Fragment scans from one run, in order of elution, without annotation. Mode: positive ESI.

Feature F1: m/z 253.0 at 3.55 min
{"mass_to_charge": [54.8, 59.9, 88.4, 105.6, 130.0, 136.3, 152.9, 154.9, 176.0, 194.9, 198.9, 208.9, 216.9, 218.9, 234.9, 236.9, 238.9, 253.0], "height": [28, 27, 25, 27, 28, 38, 25, 28, 27, 33, 56, 26, 40, 37, 100, 38, 25, 39]}

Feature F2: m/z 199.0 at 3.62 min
{"mass_to_charge": [80.7, 109.1, 116.9, 121.0, 124.0, 131.0, 132.0, 137.6, 139.0, 139.9, 141.0, 157.0, 158.0, 159.0, 175.0, 177.0, 180.9, 194.0], "height": [33, 29, 27, 89, 49, 31, 32, 28, 67, 37, 100, 57, 30, 71, 95, 43, 30, 29]}

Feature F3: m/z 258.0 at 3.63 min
{"mass_to_charge": [55.4, 83.7, 98.1, 103.0, 134.0, 134.5, 168.9, 181.9, 198.9, 200.9, 212.4, 216.9, 217.0, 218.9, 220.9, 234.9, 237.0, 252.9], "height": [43, 47, 39, 43, 50, 55, 51, 49, 97, 39, 71, 50, 40, 70, 44, 100, 95, 87]}

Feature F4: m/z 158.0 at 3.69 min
{"mass_to_charge": [89.0, 98.0, 107.0, 107.5, 116.0, 116.9, 120.5, 125.0, 125.0, 125.5, 127.0, 127.5, 134.0, 134.5, 135.0, 136.4, 136.5, 138.5], "height": [36, 41, 45, 38, 41, 44, 29, 45, 37, 34, 32, 28, 100, 37, 43, 28, 37, 36]}

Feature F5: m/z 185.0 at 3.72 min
{"mass_to_charge": [53.8, 89.0, 93.5, 98.0, 101.9, 107.0, 113.0, 119.0, 125.0, 127.5, 134.0, 134.5, 134.9, 136.9, 143.0, 144.0, 155.0, 157.0], "height": [42, 51, 33, 71, 32, 51, 32, 31, 100, 34, 82, 41, 38, 42, 41, 37, 42, 66]}

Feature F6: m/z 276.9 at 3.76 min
{"mass_to_charge": [116.9, 134.7, 134.9, 153.0, 176.0, 183.9, 198.9, 198.9, 199.0, 199.1, 208.2, 208.4, 217.0, 218.9, 235.0, 248.9, 252.9, 253.0], "height": [34, 30, 27, 45, 28, 37, 34, 100, 33, 36, 30, 32, 31, 32, 35, 32, 36, 34]}

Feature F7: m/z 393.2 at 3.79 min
{"mass_to_charge": [115.0, 221.9, 248.9, 254.4, 279.9, 297.8, 298.9, 307.2, 307.9, 317.9, 333.8, 343.9, 344.4, 350.9, 355.4, 375.2, 393.2, 393.3], "height": [35, 42, 28, 40, 42, 33, 40, 41, 39, 35, 35, 30, 28, 28, 45, 30, 100, 34]}

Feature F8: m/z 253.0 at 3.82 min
{"mass_to_charge": [70.3, 75.8, 99.7, 101.2, 180.9, 181.9, 191.9, 194.9, 198.9, 200.9, 206.4, 208.4, 216.9, 218.9, 234.9, 235.9, 236.9, 252.9], "height": [24, 24, 27, 24, 48, 23, 25, 33, 36, 33, 32, 27, 100, 26, 91, 25, 46, 40]}

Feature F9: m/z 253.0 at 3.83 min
{"mass_to_charge": [132.2, 157.0, 166.2, 168.9, 177.7, 180.9, 191.9, 198.9, 200.9, 208.9, 212.9, 216.9, 217.9, 218.9, 230.9, 234.9, 236.0, 248.9], "height": [16, 21, 17, 16, 16, 24, 19, 43, 19, 17, 21, 30, 17, 29, 16, 100, 16, 16]}

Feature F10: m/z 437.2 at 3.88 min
{"mass_to_charge": [87.0, 137.1, 212.0, 217.4, 241.1, 247.9, 252.9, 289.8, 358.8, 360.9, 367.2, 375.9, 384.8, 398.9, 413.8, 418.7, 437.2, 437.3], "height": [45, 33, 23, 26, 24, 22, 33, 28, 28, 27, 33, 42, 24, 26, 24, 39, 100, 26]}

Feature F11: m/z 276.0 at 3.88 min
{"mass_to_charge": [112.2, 113.0, 116.9, 133.7, 150.9, 157.0, 162.9, 163.5, 166.0, 168.9, 198.9, 199.9, 216.9, 228.9, 234.9, 243.9, 255.4, 261.4], "height": [27, 23, 22, 28, 26, 23, 24, 25, 23, 23, 38, 24, 25, 26, 100, 23, 25, 29]}

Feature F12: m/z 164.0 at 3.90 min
{"mass_to_charge": [88.9, 98.0, 107.0, 116.9, 118.1, 125.0, 125.4, 134.0, 134.9, 138.9, 143.0, 143.5, 152.9, 155.0, 157.0, 157.0], "height": [53, 29, 23, 29, 27, 27, 17, 100, 25, 17, 31, 29, 7, 26, 23, 17]}

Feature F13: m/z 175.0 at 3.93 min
{"mass_to_charge": [47.5, 56.3, 88.1, 89.0, 98.0, 103.1, 107.0, 107.0, 117.0, 120.9, 123.0, 134.9, 139.0, 139.9, 157.0, 157.9, 175.0, 175.0], "height": [22, 24, 19, 25, 25, 22, 26, 24, 19, 28, 19, 27, 45, 24, 100, 19, 69, 26]}

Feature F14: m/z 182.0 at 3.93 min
{"mass_to_charge": [67.4, 98.0, 98.0, 107.0, 116.0, 116.9, 121.0, 125.0, 134.0, 134.9, 135.0, 143.0, 152.9, 155.0, 157.0, 158.9, 164.0, 175.0], "height": [56, 44, 32, 60, 56, 92, 83, 100, 63, 94, 55, 62, 48, 49, 44, 42, 53, 48]}

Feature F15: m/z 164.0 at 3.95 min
{"mass_to_charge": [56.4, 88.3, 98.0, 107.0, 115.0, 116.0, 116.9, 119.4, 125.0, 125.1, 126.0, 133.1, 134.0, 134.5, 143.0, 147.0, 155.0, 157.0], "height": [59, 58, 48, 59, 45, 51, 46, 54, 64, 48, 62, 40, 100, 47, 44, 48, 51, 41]}

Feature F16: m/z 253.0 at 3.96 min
{"mass_to_charge": [65.8, 77.4, 78.6, 111.9, 119.4, 141.0, 163.0, 164.0, 174.9, 180.9, 181.1, 186.9, 198.8, 198.9, 216.9, 218.9, 235.0, 236.0], "height": [27, 21, 20, 23, 25, 31, 21, 27, 23, 32, 22, 28, 22, 100, 23, 23, 73, 23]}

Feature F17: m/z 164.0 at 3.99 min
{"mass_to_charge": [107.0, 114.0, 116.0, 116.0, 125.0, 125.0, 134.0, 134.5, 134.9, 137.4, 140.0, 142.9, 143.0, 164.0], "height": [60, 43, 78, 31, 69, 43, 97, 57, 28, 43, 31, 50, 100, 43]}

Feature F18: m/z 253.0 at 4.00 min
{"mass_to_charge": [82.3, 93.2, 99.8, 101.1, 116.7, 123.4, 145.5, 157.0, 168.9, 180.9, 198.9, 208.9, 216.9, 218.9, 225.2, 230.9, 234.9, 237.0], "height": [31, 31, 32, 36, 35, 35, 32, 31, 41, 34, 100, 46, 61, 48, 34, 32, 86, 33]}

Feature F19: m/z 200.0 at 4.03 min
{"mass_to_charge": [58.2, 74.1, 82.7, 107.0, 123.0, 132.0, 132.9, 137.0, 141.0, 157.0, 159.0, 161.0, 175.0, 176.0, 176.9, 177.0, 178.0, 191.9], "height": [45, 39, 44, 43, 48, 73, 54, 53, 100, 79, 68, 39, 86, 55, 42, 46, 50, 47]}

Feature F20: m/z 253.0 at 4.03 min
{"mass_to_charge": [54.3, 121.0, 137.1, 157.0, 160.2, 164.9, 172.9, 182.9, 198.9, 199.9, 208.9, 216.9, 217.9, 234.9, 235.0, 235.9, 236.9, 248.9], "height": [38, 43, 40, 48, 39, 43, 40, 39, 99, 41, 40, 60, 47, 100, 38, 51, 60, 41]}

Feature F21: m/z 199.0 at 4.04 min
{"mass_to_charge": [62.3, 75.2, 121.0, 123.0, 130.4, 139.0, 140.0, 141.0, 141.9, 144.5, 149.9, 153.0, 155.9, 157.0, 175.0, 176.0, 193.0, 195.0], "height": [20, 23, 56, 24, 30, 88, 23, 67, 38, 24, 21, 26, 24, 100, 65, 26, 21, 20]}

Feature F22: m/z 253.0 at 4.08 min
{"mass_to_charge": [83.3, 120.9, 136.9, 139.0, 143.0, 180.9, 185.9, 198.7, 198.9, 216.9, 221.9, 222.0, 234.9, 235.0, 236.0, 236.0, 237.0, 253.0], "height": [21, 26, 26, 21, 29, 32, 25, 21, 64, 23, 21, 24, 100, 23, 21, 28, 21, 32]}

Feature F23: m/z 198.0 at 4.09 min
{"mass_to_charge": [56.7, 81.9, 87.7, 118.6, 121.0, 122.9, 139.0, 140.0, 141.0, 157.0, 157.0, 159.0, 162.9, 175.0, 175.0, 176.9, 177.0, 179.0], "height": [35, 30, 31, 34, 58, 44, 58, 34, 64, 100, 36, 47, 33, 92, 33, 33, 56, 31]}

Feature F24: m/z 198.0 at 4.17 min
{"mass_to_charge": [47.3, 57.8, 68.6, 70.7, 116.9, 117.4, 121.0, 133.9, 135.0, 139.0, 141.0, 150.9, 153.9, 157.0, 157.0, 159.0, 175.0, 177.0], "height": [26, 24, 27, 26, 23, 23, 26, 24, 24, 40, 35, 28, 24, 31, 86, 26, 100, 55]}

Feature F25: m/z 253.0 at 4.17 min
{"mass_to_charge": [47.4, 98.8, 125.0, 132.9, 144.0, 162.3, 168.9, 173.8, 181.9, 183.9, 185.9, 198.9, 200.9, 208.9, 216.9, 218.9, 234.9, 236.9], "height": [23, 18, 27, 19, 19, 22, 21, 22, 19, 20, 20, 58, 27, 21, 36, 22, 100, 22]}

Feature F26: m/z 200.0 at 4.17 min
{"mass_to_charge": [56.6, 58.7, 74.8, 121.0, 121.9, 123.0, 128.3, 139.0, 141.0, 152.9, 156.5, 159.0, 160.0, 162.9, 175.0, 176.0, 177.0, 191.9], "height": [25, 26, 31, 29, 28, 78, 24, 100, 78, 25, 24, 31, 25, 30, 44, 48, 88, 26]}

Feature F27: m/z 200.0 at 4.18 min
{"mass_to_charge": [60.9, 64.1, 85.9, 86.3, 115.0, 120.7, 121.3, 122.0, 122.9, 134.9, 139.0, 141.0, 157.0, 159.0, 170.1, 175.0, 176.0, 177.0], "height": [25, 30, 24, 27, 24, 25, 25, 37, 67, 35, 70, 100, 45, 68, 25, 57, 31, 57]}

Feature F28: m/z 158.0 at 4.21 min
{"mass_to_charge": [89.0, 98.0, 99.0, 100.0, 107.0, 107.0, 109.0, 116.0, 117.0, 124.0, 125.0, 134.0, 135.0, 135.0, 139.0, 143.0, 144.0, 153.0], "height": [22, 29, 22, 28, 30, 24, 28, 24, 29, 17, 31, 100, 15, 46, 23, 30, 19, 34]}

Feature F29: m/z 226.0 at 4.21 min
{"mass_to_charge": [80.0, 99.4, 105.0, 117.0, 117.9, 118.5, 120.9, 121.0, 122.3, 137.9, 138.9, 139.0, 157.0, 167.0, 174.0, 175.0, 185.0, 191.0], "height": [28, 38, 45, 30, 27, 32, 57, 36, 36, 26, 25, 44, 93, 31, 26, 32, 100, 34]}

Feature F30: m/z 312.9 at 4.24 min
{"mass_to_charge": [107.5, 125.0, 174.1, 174.9, 199.9, 205.8, 223.0, 240.9, 258.9, 260.9, 260.9, 269.9, 276.9, 290.9, 294.9, 294.9, 295.9, 296.9], "height": [41, 48, 37, 41, 38, 37, 40, 35, 51, 79, 37, 50, 74, 49, 100, 57, 50, 63]}

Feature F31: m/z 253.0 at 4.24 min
{"mass_to_charge": [94.1, 134.9, 137.1, 175.0, 182.6, 194.0, 198.9, 199.9, 200.9, 205.9, 208.9, 216.9, 217.0, 234.8, 234.9, 236.0, 241.4, 253.0], "height": [26, 24, 23, 29, 27, 25, 57, 40, 44, 27, 32, 100, 26, 28, 84, 32, 26, 28]}

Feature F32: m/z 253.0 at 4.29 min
{"mass_to_charge": [55.0, 61.7, 95.7, 139.0, 153.0, 173.0, 173.9, 175.0, 198.9, 199.1, 199.9, 201.9, 216.9, 223.9, 234.9, 235.9, 239.9, 249.9], "height": [29, 29, 28, 30, 29, 34, 29, 26, 59, 28, 28, 28, 46, 30, 100, 38, 27, 29]}

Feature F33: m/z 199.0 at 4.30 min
{"mass_to_charge": [74.9, 119.7, 121.0, 123.0, 125.0, 135.1, 139.0, 139.0, 141.0, 151.0, 154.9, 157.0, 159.0, 159.0, 165.0, 175.0, 177.0, 195.0], "height": [23, 23, 35, 69, 21, 22, 100, 57, 39, 21, 25, 65, 24, 27, 22, 78, 39, 28]}

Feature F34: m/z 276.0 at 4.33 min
{"mass_to_charge": [99.1, 116.9, 127.1, 152.9, 162.9, 175.0, 175.7, 182.9, 194.9, 198.9, 216.9, 217.9, 230.9, 234.9, 244.9, 253.0, 269.2, 274.3], "height": [27, 24, 28, 31, 28, 37, 27, 32, 25, 100, 36, 28, 25, 90, 28, 31, 24, 25]}

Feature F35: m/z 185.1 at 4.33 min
{"mass_to_charge": [105.0, 105.0, 110.6, 116.0, 118.9, 122.0, 125.0, 127.9, 128.0, 134.0, 134.5, 136.0, 141.1, 143.0, 143.5, 155.0, 164.0, 173.0], "height": [31, 31, 26, 53, 31, 35, 42, 29, 26, 100, 50, 30, 26, 61, 26, 33, 30, 27]}

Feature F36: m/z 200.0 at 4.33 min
{"mass_to_charge": [53.6, 82.5, 91.6, 94.4, 120.9, 122.9, 125.1, 139.0, 140.0, 141.0, 143.0, 157.0, 158.5, 159.0, 162.0, 175.1, 177.0, 191.0], "height": [38, 39, 41, 38, 44, 54, 44, 59, 38, 40, 46, 100, 41, 50, 42, 38, 56, 47]}

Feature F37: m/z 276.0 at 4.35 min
{"mass_to_charge": [82.8, 102.9, 116.9, 134.9, 160.9, 174.9, 175.0, 197.5, 198.9, 199.9, 213.4, 216.9, 234.9, 236.0, 239.9, 243.9, 252.9, 253.0], "height": [33, 29, 31, 60, 34, 31, 39, 35, 71, 31, 33, 100, 54, 31, 29, 30, 29, 29]}

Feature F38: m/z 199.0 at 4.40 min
{"mass_to_charge": [57.8, 71.4, 95.5, 96.9, 100.9, 117.0, 121.0, 122.9, 130.6, 139.0, 143.0, 144.9, 157.0, 157.0, 175.0, 177.0, 193.0, 197.1], "height": [25, 21, 20, 26, 20, 25, 65, 22, 24, 70, 25, 25, 65, 21, 100, 40, 22, 20]}

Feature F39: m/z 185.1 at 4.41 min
{"mass_to_charge": [66.4, 98.0, 98.0, 98.5, 110.4, 116.0, 117.0, 125.0, 125.0, 134.0, 141.9, 143.0, 143.5, 148.0, 152.9, 162.5, 175.0, 177.0], "height": [21, 64, 20, 17, 17, 100, 21, 22, 19, 42, 23, 22, 20, 18, 17, 16, 20, 20]}

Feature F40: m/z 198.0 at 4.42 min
{"mass_to_charge": [52.1, 58.1, 68.6, 69.6, 117.9, 121.0, 123.0, 136.5, 139.0, 141.0, 141.0, 149.6, 153.0, 157.0, 159.0, 175.0, 177.0, 195.0], "height": [27, 27, 30, 25, 27, 28, 27, 33, 25, 72, 29, 28, 32, 100, 65, 86, 25, 29]}

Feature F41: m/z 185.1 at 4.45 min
{"mass_to_charge": [56.2, 65.0, 89.0, 98.0, 98.5, 99.0, 107.0, 109.0, 114.0, 116.5, 125.0, 127.0, 132.9, 134.0, 139.0, 143.0, 168.9, 173.0], "height": [29, 36, 40, 46, 39, 38, 47, 41, 33, 30, 83, 31, 31, 100, 43, 46, 31, 29]}

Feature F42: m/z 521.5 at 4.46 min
{"mass_to_charge": [156.0, 194.9, 249.9, 258.4, 283.5, 301.9, 308.8, 320.9, 342.3, 349.0, 362.9, 367.9, 368.5, 381.9, 386.5, 387.8, 454.8, 502.3], "height": [100, 62, 55, 59, 59, 49, 53, 59, 58, 64, 64, 72, 50, 64, 64, 55, 70, 58]}

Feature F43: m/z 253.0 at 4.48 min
{"mass_to_charge": [99.0, 102.0, 121.0, 156.2, 157.0, 180.9, 198.9, 200.9, 212.9, 216.9, 217.9, 222.9, 230.9, 233.9, 235.0, 235.0, 237.9, 253.0], "height": [25, 28, 30, 24, 33, 26, 63, 46, 25, 58, 23, 31, 27, 27, 100, 24, 32, 31]}

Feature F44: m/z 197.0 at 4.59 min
{"mass_to_charge": [64.5, 121.0, 125.0, 139.0, 141.0, 141.0, 153.0, 156.9, 157.0, 158.0, 159.0, 163.5, 167.0, 171.0, 175.0, 177.0, 193.0, 193.0], "height": [28, 100, 39, 63, 27, 27, 35, 31, 58, 30, 44, 35, 27, 29, 67, 62, 32, 41]}

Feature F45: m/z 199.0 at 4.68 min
{"mass_to_charge": [100.9, 101.9, 104.8, 116.5, 116.9, 120.1, 123.4, 134.9, 136.9, 139.0, 141.0, 151.0, 157.0, 174.9, 175.0, 178.0, 184.1, 195.0], "height": [18, 17, 21, 19, 24, 18, 16, 18, 16, 61, 33, 18, 100, 18, 30, 17, 16, 16]}

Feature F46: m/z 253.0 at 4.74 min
{"mass_to_charge": [63.9, 117.8, 140.9, 168.0, 186.9, 198.9, 205.2, 208.9, 210.9, 214.9, 216.9, 227.1, 229.9, 235.0, 237.0, 239.9, 241.6, 252.9], "height": [33, 34, 30, 32, 31, 41, 33, 33, 37, 29, 89, 29, 35, 100, 35, 31, 32, 28]}

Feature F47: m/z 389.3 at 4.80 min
{"mass_to_charge": [45.4, 149.0, 236.9, 237.1, 240.0, 261.9, 270.4, 270.9, 290.9, 298.0, 299.8, 308.1, 308.9, 318.9, 336.9, 369.9, 387.2, 389.3], "height": [22, 28, 26, 24, 22, 26, 27, 22, 24, 25, 26, 28, 25, 21, 28, 32, 22, 100]}

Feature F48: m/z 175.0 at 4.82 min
{"mass_to_charge": [102.9, 120.9, 134.0, 134.9, 136.9, 139.0, 141.0, 142.0, 143.0, 148.9, 151.0, 156.0, 157.0, 159.0, 159.0, 160.0, 164.0, 175.0], "height": [28, 28, 35, 31, 24, 100, 27, 30, 35, 25, 30, 30, 46, 24, 19, 19, 36, 22]}

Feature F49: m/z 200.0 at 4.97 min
{"mass_to_charge": [68.4, 98.7, 105.0, 117.0, 121.0, 139.0, 139.0, 139.0, 139.9, 139.9, 141.0, 157.0, 158.0, 159.0, 175.0, 175.0, 177.0, 178.0], "height": [39, 31, 27, 30, 37, 100, 29, 97, 29, 36, 40, 46, 27, 31, 48, 34, 88, 31]}

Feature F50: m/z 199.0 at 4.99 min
{"mass_to_charge": [55.1, 95.5, 117.0, 121.0, 122.9, 134.5, 139.0, 140.0, 141.0, 142.0, 156.0, 157.0, 159.0, 162.0, 170.9, 175.0, 176.0, 177.0], "height": [28, 23, 24, 24, 34, 24, 100, 23, 35, 28, 37, 74, 69, 29, 26, 60, 26, 65]}

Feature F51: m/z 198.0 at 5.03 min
{"mass_to_charge": [52.0, 63.8, 63.9, 73.8, 116.9, 121.0, 121.0, 123.0, 139.0, 139.7, 140.0, 141.0, 154.7, 157.0, 159.0, 175.0, 177.0, 194.9], "height": [23, 23, 28, 21, 26, 28, 28, 55, 100, 26, 22, 37, 24, 91, 29, 99, 28, 23]}

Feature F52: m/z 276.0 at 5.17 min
{"mass_to_charge": [113.4, 134.9, 137.0, 180.9, 181.0, 183.1, 186.9, 198.9, 212.9, 216.9, 217.9, 220.1, 230.9, 235.0, 236.9, 240.0, 240.9, 254.9], "height": [39, 38, 31, 35, 30, 32, 34, 60, 32, 52, 33, 43, 31, 100, 61, 38, 34, 32]}

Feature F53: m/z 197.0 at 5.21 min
{"mass_to_charge": [78.8, 95.6, 117.0, 120.9, 121.0, 122.9, 123.0, 139.0, 141.0, 141.0, 157.0, 158.0, 164.0, 175.0, 176.0, 185.9, 194.9, 195.1], "height": [39, 29, 33, 29, 100, 36, 32, 36, 31, 36, 62, 44, 33, 54, 31, 33, 29, 27]}

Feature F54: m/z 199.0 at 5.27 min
{"mass_to_charge": [49.3, 64.5, 88.6, 97.4, 105.1, 106.1, 122.0, 123.0, 136.9, 138.9, 157.0, 157.1, 159.0, 175.0, 176.9, 177.0, 184.1, 185.0], "height": [24, 25, 22, 23, 20, 27, 26, 20, 20, 100, 58, 21, 59, 33, 21, 41, 21, 21]}

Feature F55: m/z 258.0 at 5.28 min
{"mass_to_charge": [72.8, 78.0, 136.1, 140.1, 143.2, 153.0, 178.9, 198.9, 208.9, 210.9, 211.5, 212.9, 218.9, 234.9, 236.9, 238.0, 239.0, 254.0], "height": [26, 26, 35, 32, 32, 37, 45, 43, 40, 26, 27, 29, 35, 100, 34, 39, 29, 31]}

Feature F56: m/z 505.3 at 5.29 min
{"mass_to_charge": [134.1, 193.0, 209.1, 217.1, 243.9, 291.9, 314.9, 324.7, 332.4, 335.4, 361.8, 380.8, 389.9, 392.8, 400.3, 430.3, 463.8, 505.3], "height": [22, 21, 24, 28, 23, 24, 26, 20, 20, 29, 20, 20, 20, 26, 20, 26, 22, 100]}

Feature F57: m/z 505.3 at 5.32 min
{"mass_to_charge": [215.0, 246.0, 273.6, 286.8, 312.0, 314.9, 322.0, 322.4, 324.9, 357.9, 359.2, 388.8, 391.8, 421.8, 428.8, 467.2, 469.3, 505.3], "height": [24, 24, 29, 24, 24, 27, 32, 23, 28, 26, 25, 28, 28, 25, 26, 29, 25, 100]}

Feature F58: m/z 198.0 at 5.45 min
{"mass_to_charge": [52.8, 72.9, 76.2, 93.6, 97.9, 98.0, 102.0, 105.9, 120.9, 123.0, 137.0, 139.0, 141.0, 157.0, 159.0, 159.0, 175.0, 177.0], "height": [35, 24, 30, 24, 24, 24, 23, 25, 22, 49, 23, 24, 27, 100, 41, 27, 65, 60]}

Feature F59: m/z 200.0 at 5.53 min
{"mass_to_charge": [62.2, 66.4, 97.5, 107.0, 121.0, 123.0, 123.0, 130.5, 132.9, 139.0, 141.0, 141.0, 143.0, 157.0, 159.0, 175.0, 177.0, 193.0], "height": [38, 40, 38, 40, 40, 47, 37, 44, 44, 69, 83, 48, 45, 40, 47, 68, 100, 40]}

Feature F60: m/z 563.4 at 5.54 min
{"mass_to_charge": [90.0, 248.1, 276.9, 283.8, 300.9, 332.2, 333.2, 338.9, 342.4, 393.8, 410.8, 426.4, 428.9, 439.7, 492.8, 505.4, 554.7, 563.4], "height": [20, 20, 24, 20, 19, 21, 20, 23, 27, 23, 20, 19, 19, 19, 19, 23, 20, 100]}

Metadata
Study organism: Actinomyces
Acquired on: maXis
Project: ICBG Stuffs Upload
